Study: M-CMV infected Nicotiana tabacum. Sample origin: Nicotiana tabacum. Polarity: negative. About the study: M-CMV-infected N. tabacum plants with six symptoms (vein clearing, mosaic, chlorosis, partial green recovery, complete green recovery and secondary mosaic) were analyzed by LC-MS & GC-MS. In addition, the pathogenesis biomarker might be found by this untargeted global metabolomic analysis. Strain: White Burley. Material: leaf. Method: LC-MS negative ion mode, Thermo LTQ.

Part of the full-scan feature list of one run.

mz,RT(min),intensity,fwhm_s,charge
355.1,6.21,2.3e3,6,-
421.0,6.21,2.3e3,3,-
387.4,6.21,2.2e3,4,-
947.8,6.21,1.7e3,4,-
590.6,6.21,1.7e3,6,-
972.2,6.21,1.5e3,7,-
928.6,6.21,9.8e2,5,-
764.9,6.21,9.4e2,4,-
900.5,6.22,5.5e3,4,-
325.6,6.22,5.1e3,3,-
367.5,6.22,5.1e3,2,-
349.4,6.22,4.7e3,2,-
707.5,6.22,4.7e3,4,-
368.5,6.22,3.9e3,2,-
326.5,6.22,3.3e3,2,-
393.7,6.22,3.1e3,3,-
689.4,6.22,2.8e3,3,-
653.9,6.22,2.8e3,3,-
644.3,6.22,2.7e3,4,-
386.8,6.22,2.4e3,5,-
132.4,6.22,2.2e3,2,-
457.0,6.22,2.2e3,4,-
399.0,6.22,1.8e3,3,-
501.5,6.22,1.7e3,7,-
613.4,6.22,1.6e3,2,-
664.1,6.22,1.4e3,3,-
976.6,6.22,1.1e3,3,-
783.1,6.22,9.3e2,4,-
321.4,6.22,8.4e2,3,-
662.7,6.23,5.6e3,3,-
643.7,6.23,4.7e3,3,-
941.5,6.23,4.5e3,12,1
837.5,6.23,4.0e3,5,-
749.6,6.23,4.0e3,4,-
599.4,6.23,3.6e3,2,1
776.6,6.23,3.5e3,3,-
862.5,6.23,3.4e3,4,-
847.3,6.23,2.8e3,2,-
933.3,6.23,2.6e3,3,-
714.7,6.23,2.1e3,4,-
